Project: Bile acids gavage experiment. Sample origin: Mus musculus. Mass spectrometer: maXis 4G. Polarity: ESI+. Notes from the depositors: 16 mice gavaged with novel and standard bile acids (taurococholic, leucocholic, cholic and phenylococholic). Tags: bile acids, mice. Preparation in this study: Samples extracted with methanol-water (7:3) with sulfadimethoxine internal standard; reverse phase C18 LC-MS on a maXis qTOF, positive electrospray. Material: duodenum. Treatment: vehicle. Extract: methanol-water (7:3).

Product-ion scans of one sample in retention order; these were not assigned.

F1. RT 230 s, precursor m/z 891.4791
531.2523:999 891.4802:938 532.2563:420 513.2902:217 694.3192:201 889.4211:195 889.4611:150 888.4464:115 343.1924:114 772.3759:114 244.1271:108 695.3336:105 187.1093:101 229.1486:94 345.1790:91 888.5056:85 885.3638:81 358.1451:80 330.2030:79 147.1132:79 292.1384:79 344.1527:79 646.3425:78 583.6314:77 887.4587:76 541.2838:76 746.3842:75 573.2565:74 441.2218:73 571.3028:72 529.8483:71 560.3210:70 341.2286:70 355.2270:70 471.2302:70 645.3312:69

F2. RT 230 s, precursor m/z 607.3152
244.1278:999 245.1305:180 155.0784:128 129.1042:120 263.1353:82 136.0753:71 86.0988:69 201.1222:57 228.1696:53 358.1945:52 213.1552:47 120.0814:46 229.1146:46 159.0917:43 84.0820:42 229.1536:42 110.0741:41 187.1449:40 415.2351:39 357.1885:38 226.1156:37 197.1272:37 215.1380:37 187.1080:37 598.3636:37 147.0758:36 270.1376:34 188.0716:33 414.2440:32 199.1772:32 442.2203:31 183.1490:30 259.1219:30 376.1825:28 235.1086:28 491.2599:28

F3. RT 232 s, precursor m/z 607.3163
244.1269:999 245.1304:229 185.1624:212 205.0949:188 155.0826:167 159.0907:151 136.0762:148 229.1551:147 213.1261:134 129.1017:131 244.0969:103 187.1441:98 201.1224:96 215.1387:96 213.1554:95 110.0742:87 300.1560:87 211.1431:86 173.1280:80 187.1027:76 188.0715:74 199.1787:73 217.1236:73 229.1201:72 228.1689:69 183.1434:68 84.0842:67 276.1337:63 157.1374:61 334.1376:61 227.1729:61 342.2036:59 344.1789:58 258.1059:57 263.1381:57 392.1736:54

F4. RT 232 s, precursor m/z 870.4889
585.3237:999 286.1776:947 486.2560:860 586.3274:367 468.2467:304 870.4968:240 567.3101:238 487.2550:209 458.2539:182 385.2432:176 287.1767:141 211.1440:138 557.3298:138 415.2144:130 373.1660:114 371.2207:106 272.1579:95 587.3335:81 542.2764:77 387.1878:70 183.1472:69 204.0833:69 250.1004:69 469.2464:68 369.1717:64 472.2324:64 316.1112:62 867.7711:62 185.1629:61 300.1951:60 229.1538:59 488.2624:59 568.3008:58 229.1232:58 344.1523:55 642.3511:55

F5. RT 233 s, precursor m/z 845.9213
244.1280:999 245.1308:153 845.9274:109 357.2114:41 470.2631:33 541.2968:26 843.4820:25

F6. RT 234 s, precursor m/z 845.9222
244.1282:999 245.1316:92 845.9277:71 844.4161:37 357.2110:30 357.1726:24 558.3276:23 155.0777:22 842.4620:22 472.2324:20

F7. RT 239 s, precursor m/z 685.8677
215.1375:999 310.2079:676 187.1436:444 197.1272:351 343.1961:333 328.2222:298 311.2117:291 581.2986:247 641.3339:192 685.8642:178 652.3419:169 189.1222:152 538.2573:150 277.1493:133 229.1519:123 263.1382:122 463.2857:116 423.2289:115 314.1649:115 444.2481:111 86.0943:104 355.1876:100 491.2877:99 136.0768:96 120.0772:93 249.1606:93 213.1567:86 606.3127:85 443.2179:83 557.2960:83 201.1206:82 516.2874:82 627.3755:81 279.1331:80 272.1646:80 641.8456:80

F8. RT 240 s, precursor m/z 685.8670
310.2109:999 215.1372:824 187.1439:649 343.1957:606 86.0981:342 197.1288:291 328.2254:286 227.1761:230 199.1795:203 652.3359:196 229.1504:193 129.1005:188 685.8636:175 263.1355:156 249.1594:155 606.3113:143 187.1077:136 136.0705:131 392.1734:125 254.1481:119 539.2456:118 371.2291:117 582.3079:116 155.0777:115 272.1577:111 216.1428:110 538.2537:109 311.1739:107 189.1176:105 311.2137:104 201.1227:101 183.1440:100 243.1293:97 147.0792:95 242.1475:95 411.2014:95

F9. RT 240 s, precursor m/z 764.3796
300.1541:999 344.1429:383 237.1299:377 528.2650:355 301.1582:308 385.2433:274 201.1220:250 185.1290:211 229.1171:189 562.2476:169 157.1326:166 413.2409:159 334.1365:150 263.1014:150 675.3285:142 229.1519:141 159.0893:139 235.1056:129 415.1855:120 764.3824:113 447.2226:110 129.1005:100 659.3423:100 529.2627:99 120.0790:97 166.0581:96 110.0705:83 263.1351:83 342.2037:77 226.1172:73 465.2339:70 376.1870:67 171.1129:66 350.2100:66 482.2694:65 372.2044:64

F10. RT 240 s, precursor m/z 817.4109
187.1074:999 188.1104:217 815.4710:181 815.4232:94 302.1361:86 462.2664:65 488.1915:62 175.1163:56 415.2149:56 466.2607:54 556.3373:51 226.1180:51 470.2576:49 693.3470:48 283.1350:46 516.2856:46 597.3635:44 655.3552:43 300.1912:43 501.1875:43 815.3496:41 416.1912:40 813.4250:39 314.2083:38 263.1364:37 582.2941:37 381.1280:37 187.0797:37 203.0985:37 643.3630:37 472.2229:36 771.3894:36 413.1920:36 686.3739:35 630.2598:35 801.4226:34

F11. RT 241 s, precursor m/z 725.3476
284.1220:999 213.0838:172 397.2065:153 229.1541:129 185.0894:116 285.1272:99 215.1365:98 217.0803:98 136.0768:97 129.1013:92 277.1521:85 329.1483:84 169.1315:83 86.0973:83 369.2051:78 457.2691:78 120.0786:73 245.1255:73 263.1382:71 187.1423:67 147.0816:65 201.1212:62 197.1258:59 374.1974:54 249.1627:54 199.1449:52 398.2081:52 358.1784:52 173.1279:51 299.1657:51 387.1848:51 500.2720:50 256.1326:50 185.1680:50 186.1296:50 228.1388:49

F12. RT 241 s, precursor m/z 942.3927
942.4022:999 643.2591:478 572.2183:352 855.4103:341 756.3407:301 501.1815:294 573.2219:175 369.1280:138 388.0973:137 644.2600:134 473.1848:129 611.3389:129 856.4109:124 757.3386:122 716.3560:101 940.4664:94 931.3070:82 930.3104:79 147.1135:75 701.2401:73 502.1836:65 474.1899:64 215.1360:59 557.1908:54 758.3500:54 940.5131:52 815.2781:50 601.3432:47 501.1230:44 939.5519:42 939.4485:40 504.1840:40 316.1512:35 612.3428:35 556.3712:35 383.1906:35

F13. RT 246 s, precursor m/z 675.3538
480.2764:999 451.2013:418 215.1376:376 300.1520:338 310.2060:279 413.2318:276 462.2670:275 481.2811:267 498.2862:265 263.1390:259 197.1244:243 542.2747:239 229.1508:217 673.3690:207 268.1630:190 173.1272:178 675.3544:174 227.1743:172 355.2610:166 201.1220:164 414.2360:164 187.1398:164 217.1173:149 171.1092:147 301.1549:142 230.1564:141 159.0923:132 188.1459:129 374.2247:127 285.1428:126 371.1965:125 528.2758:124 370.0962:123 216.1400:122 544.2752:122 412.2535:121

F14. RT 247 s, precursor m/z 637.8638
227.1740:999 199.1791:550 326.2416:546 199.1432:172 425.3116:165 327.2457:161 228.1771:156 171.1490:123 397.3187:94 136.0750:87 362.2060:75 263.1357:72 489.3087:69 426.3127:68 86.0982:65 344.1812:65 200.1836:62 312.2315:60 588.3737:58 213.1600:48 376.2220:42 425.7080:41 490.3084:38 560.3823:37 129.1026:36 390.2385:35 200.1417:34 120.0810:32 175.1196:32 185.1676:32 404.2222:32 281.2226:31 475.2894:31 229.1147:31 590.3013:31 398.3153:27

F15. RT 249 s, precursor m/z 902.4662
357.2124:999 358.2152:220 902.4577:103 900.3991:69 226.1154:46 470.2696:40 596.3527:37 506.2443:32 284.0876:30 541.3085:28 900.4962:27 263.1317:24 244.1294:22 339.1997:21

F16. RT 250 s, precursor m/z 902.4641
357.2116:999 358.2134:146 902.4718:123 470.2896:65 226.1192:33 470.2542:30 900.4018:26 227.1243:24 899.5079:24 836.9161:22 339.2023:21

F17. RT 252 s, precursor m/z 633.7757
247.1088:999 201.1245:292 159.0905:202 358.1766:173 215.1338:168 287.1018:159 272.1582:151 245.0936:143 229.1536:141 301.1263:141 343.1688:130 213.1558:128 247.0768:127 260.1405:122 129.1046:118 391.1597:115 388.2063:112 227.1733:112 263.1396:112 219.1301:109 248.1157:105 229.1131:104 462.2700:103 101.0702:99 414.2014:98 249.1111:97 157.0577:90 342.1978:89 500.2751:88 171.1096:87 440.2135:77 341.1907:76 169.1320:75 415.2161:74 228.1222:73 411.2100:73

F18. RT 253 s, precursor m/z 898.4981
357.2133:999 480.2758:366 516.2938:108 481.2821:97 358.2163:85 498.2852:71 388.0996:70 226.1170:62 155.0845:57 470.2896:57 462.2682:57 463.2695:51 337.2503:50 895.3890:50 494.2635:46 538.2969:44 888.1440:44 499.2902:43 350.6945:42 849.7780:42 896.4502:41 482.2697:38 539.2658:36 203.1368:36 496.2757:35 836.9201:35 355.2658:34 483.2585:32 243.0981:32 500.2953:32 638.3632:32 545.2886:30 429.2499:28 628.3046:28 427.2336:28 130.0862:27

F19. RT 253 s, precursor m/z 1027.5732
480.2767:999 516.2967:791 498.2869:311 462.2628:186 481.2802:165 517.2990:140 514.2787:97 512.2664:75 499.2861:64 494.2522:64 515.2915:49 1027.5745:35 513.2723:30 538.2836:26 812.4420:25 495.2580:24 478.2587:22 479.2665:20 518.2903:20

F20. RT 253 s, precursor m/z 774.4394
480.2764:999 462.2654:292 481.2787:276 516.2966:228 498.2869:187 482.2777:78 463.2677:74 517.2994:67 499.2918:45 337.2499:32 464.2663:32 126.0214:27 357.2161:23 483.2782:23 355.2593:22 494.2536:20

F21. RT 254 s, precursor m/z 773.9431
480.2748:999 481.2786:317 462.2638:244 516.2975:225 498.2875:184 482.2774:90 463.2668:77 517.2999:72 499.2904:66 355.2607:29 126.0223:25

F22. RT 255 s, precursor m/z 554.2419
554.2407:999 536.2325:424 148.0037:229 519.2300:139 518.2498:116 182.1125:97 518.2174:95 230.1297:89 228.1813:86 211.1460:85 187.0706:84 166.0873:82 115.0590:76 129.0993:71 229.1461:71 249.1243:71 167.0835:69 157.0959:67 189.0779:67 538.2377:66 217.1343:65 251.1433:64 201.1205:63 229.1709:63 535.2145:63 473.2424:61 163.1467:59 215.1423:59 227.0614:58 271.1713:58 316.1665:58 539.2178:58 93.0731:57 131.0486:57 279.1638:57 374.1764:57

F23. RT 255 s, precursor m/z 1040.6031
480.2752:999 516.2964:794 1031.5975:711 1032.5951:428 481.2783:356 517.3007:198 498.2866:187 1033.5963:163 538.2864:155 533.3240:140 462.2663:106 518.2932:102 539.2837:97 499.2915:94 514.2834:94 482.2780:83 1034.5955:58 463.2659:50 540.2894:36 279.1075:35 512.2704:26 1036.5999:25 532.2958:25 462.1545:24 483.2878:24 534.3149:24 478.2543:23 1035.6128:23

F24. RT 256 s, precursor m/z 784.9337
480.2771:999 538.2792:353 516.2979:326 481.2796:282 498.2859:218 462.2673:189 482.2792:134 539.2798:132 517.3029:115 463.2712:70 533.3218:39 499.2896:38 540.2744:31 500.3004:26 483.2908:26 520.2709:25 518.3000:24 534.3327:22 126.0266:21

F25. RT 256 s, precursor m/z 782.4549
480.2755:999 481.2807:269 516.2976:269 538.2800:254 498.2870:184 462.2632:170 539.2806:79 517.2958:78 482.2774:66 499.2908:53 533.3321:49 463.2688:31 520.2690:28 518.2961:24 540.2773:22 355.2618:21 514.2853:21 126.0220:20

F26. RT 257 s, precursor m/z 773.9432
480.2760:999 481.2795:279 462.2648:196 498.2873:148 516.2980:112 482.2772:91 463.2703:56 499.2891:48 517.2992:37 126.0226:29 355.2628:29 337.2505:24

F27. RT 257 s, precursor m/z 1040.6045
480.2744:999 516.2933:532 1031.5917:528 1032.5907:374 481.2780:257 498.2871:236 538.2780:170 1033.6034:143 517.2975:125 462.2718:119 482.2759:112 533.3268:86 499.2875:79 514.2813:66 1029.5746:45 1034.5922:38 539.2880:37 500.2904:35 518.2983:33 515.2817:31 534.3423:29 483.2750:29 463.2609:28 496.2666:27 536.2604:26 1030.6045:26 1014.5820:26

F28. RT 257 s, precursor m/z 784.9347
480.2762:999 538.2783:304 481.2798:286 498.2881:202 462.2662:198 516.2958:172 482.2794:111 539.2869:105 517.2989:80 499.2904:70 463.2657:45 514.2808:36 496.2722:33 533.3281:33 464.2678:30 540.2821:29 518.2997:28 355.2644:28 520.2662:25 337.2534:23 502.2562:23 536.2638:22 521.2746:22

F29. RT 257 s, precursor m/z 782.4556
480.2739:999 481.2773:303 516.2958:291 538.2803:233 498.2837:213 462.2649:141 533.3227:83 517.2990:76 499.2904:74 514.2797:61 482.2754:58 539.2803:56 463.2665:52 337.2545:38 496.2738:37 518.3047:32 515.2843:32 536.2626:30 500.2822:25 520.2696:22 497.2736:22 483.2785:21 534.3279:20

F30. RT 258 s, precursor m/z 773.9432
480.2750:999 481.2788:310 498.2852:207 462.2653:203 482.2770:101 516.2949:91 496.2718:82 514.2798:73 463.2683:65 499.2898:64 337.2515:31 517.3006:30 478.2603:30 126.0222:26 355.2613:23 500.2863:22 515.2847:22 483.2791:21

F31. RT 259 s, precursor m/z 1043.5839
480.2763:999 1031.5880:690 1032.5897:445 514.2841:415 516.2991:389 498.2867:349 481.2787:345 538.2802:317 1029.5771:230 1033.5961:217 1030.5751:158 533.3164:136 517.2966:133 462.2655:127 499.2891:100 1034.5955:97 539.2883:97 515.2897:95 496.2669:91 482.2780:86 536.2722:79 531.3054:78 497.2758:53 534.3278:52 1027.5594:52 537.2668:41 1028.5717:36 500.2999:34 540.2963:28 518.2922:27 532.3341:26 1035.5902:25 484.2841:22 1031.4803:22 532.3132:22 541.2661:21

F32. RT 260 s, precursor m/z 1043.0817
1031.5919:999 480.2774:839 514.2814:718 1032.5924:484 516.2931:440 1029.5768:303 498.2888:271 1030.5737:253 1033.5957:223 515.2863:195 531.3070:183 536.2621:169 538.2824:166 481.2740:157 462.2640:144 496.2759:143 533.3199:133 517.3024:120 1027.5481:104 482.2797:98 539.2807:96 1034.5796:90 1027.5914:83 499.2881:67 532.3091:67 497.2815:51 463.2679:47 480.1763:41 480.2206:41 518.2940:36 537.2676:35 540.2755:34 1028.5900:30 516.2354:29 1035.5935:28 1030.5028:28

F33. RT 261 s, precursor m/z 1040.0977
514.2781:999 480.2763:936 1031.5942:829 1029.5736:587 1032.5951:508 516.2960:503 481.2817:333 498.2833:319 536.2615:310 496.2727:269 1030.5829:268 1033.5970:237 538.2797:214 515.2839:176 517.2953:168 531.3069:153 499.2961:152 462.2687:147 1027.5695:146 482.2826:140 533.3118:137 463.2657:110 1028.5507:100 1034.6001:68 539.2818:65 497.2736:64 518.2947:60 532.3011:56 483.2759:52 1035.6062:52 537.2803:50 478.2608:49 534.3240:46 516.1874:34 450.2349:26 303.1409:24

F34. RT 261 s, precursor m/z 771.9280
480.2755:999 496.2709:416 514.2823:351 481.2798:299 498.2843:295 462.2660:211 516.2965:145 478.2596:133 497.2759:117 515.2845:104 499.2904:78 482.2791:78 463.2681:61 460.2476:59 126.0228:47 479.2621:37 517.2952:27 335.2349:25 500.2905:24 337.2513:20 355.2567:20

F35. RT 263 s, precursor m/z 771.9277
480.2755:999 496.2703:436 514.2802:338 481.2774:265 498.2836:226 462.2645:221 478.2610:145 515.2855:125 497.2749:115 516.2941:103 460.2474:79 482.2766:77 499.2894:62 463.2713:50 479.2646:45 126.0216:33 355.2606:31 517.2996:27 337.2491:26 500.2815:25

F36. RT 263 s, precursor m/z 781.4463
480.2768:999 514.2809:592 496.2710:350 498.2872:281 481.2795:274 516.2908:245 515.2808:195 462.2659:195 536.2628:171 538.2783:134 497.2693:113 482.2761:104 531.3088:103 478.2599:98 499.2898:97 533.3267:84 517.2988:68 537.2647:57 479.2620:50 337.2565:42 460.2476:40 463.2660:39 126.0214:35 532.3096:31 500.2958:31 355.2667:24 539.2792:23 518.3066:22 534.3311:21

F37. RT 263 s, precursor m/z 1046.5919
480.2748:999 514.2818:798 496.2706:439 481.2798:268 538.2797:264 498.2858:262 515.2850:219 536.2618:206 497.2765:189 516.2949:181 478.2613:155 462.2674:142 1031.5967:121 482.2722:87 531.3054:80 499.2833:79 1032.5920:73 1029.5746:72 517.2933:68 532.2906:63 1030.5712:60 540.2805:55 463.2620:53 460.2499:51 539.2825:49 479.2654:47 537.2608:42 1033.5957:35 126.0229:34 1034.6084:32 1027.5638:31 1028.5790:30 533.3047:29 533.3223:28 461.2560:22

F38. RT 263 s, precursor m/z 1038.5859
480.2737:999 514.2822:949 1031.5914:686 1029.5677:645 1032.5907:556 516.2961:425 1030.5741:348 496.2711:334 498.2840:300 531.3033:295 1033.6000:290 515.2886:286 481.2794:277 482.2801:242 1034.5934:206 536.2626:188 1035.5927:171 538.2803:165 462.2611:157 517.3063:155 497.2734:122 1027.5421:111 500.2870:109 499.2853:105 483.2816:104 1028.5614:88 463.2603:69 532.2969:68 478.2612:67 534.3159:58 533.3256:58 533.2839:54 537.2719:51 518.3064:51 1036.5887:51 539.2939:47

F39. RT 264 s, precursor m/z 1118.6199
531.2534:999 1118.6212:549 532.2538:446 588.3746:243 480.2799:192 694.3207:174 475.2871:86 533.2537:82 513.2427:81 695.3273:79 972.5357:76 793.3790:73 489.3031:69 462.2553:67 425.3117:66 515.2858:66 560.3853:62 514.2792:60 249.1272:52 478.2573:50 481.2801:50 479.2689:48 496.2773:48 463.2719:47 532.2109:46 948.1337:46 514.3198:45 187.1091:45 248.1181:44 498.2940:44 328.2190:43 973.5754:43 590.3754:43 459.2581:42 497.2760:42 1079.9064:42

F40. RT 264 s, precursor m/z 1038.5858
480.2739:999 514.2823:971 1031.5790:843 1029.5867:610 516.2917:490 496.2730:382 1032.6000:362 481.2754:333 1030.5718:331 1033.6039:321 531.3070:311 498.2849:295 515.2854:229 1034.5741:229 536.2667:202 538.2803:160 482.2752:143 533.3206:142 1035.5870:131 1027.5708:109 499.2823:106 483.2835:104 478.2607:99 462.2636:96 517.2985:93 1028.5684:81 532.3084:77 523.3430:65 480.2111:58 496.2177:58 534.3196:58 1036.5988:57 484.2907:54 497.2793:53 502.2690:49 518.3003:48
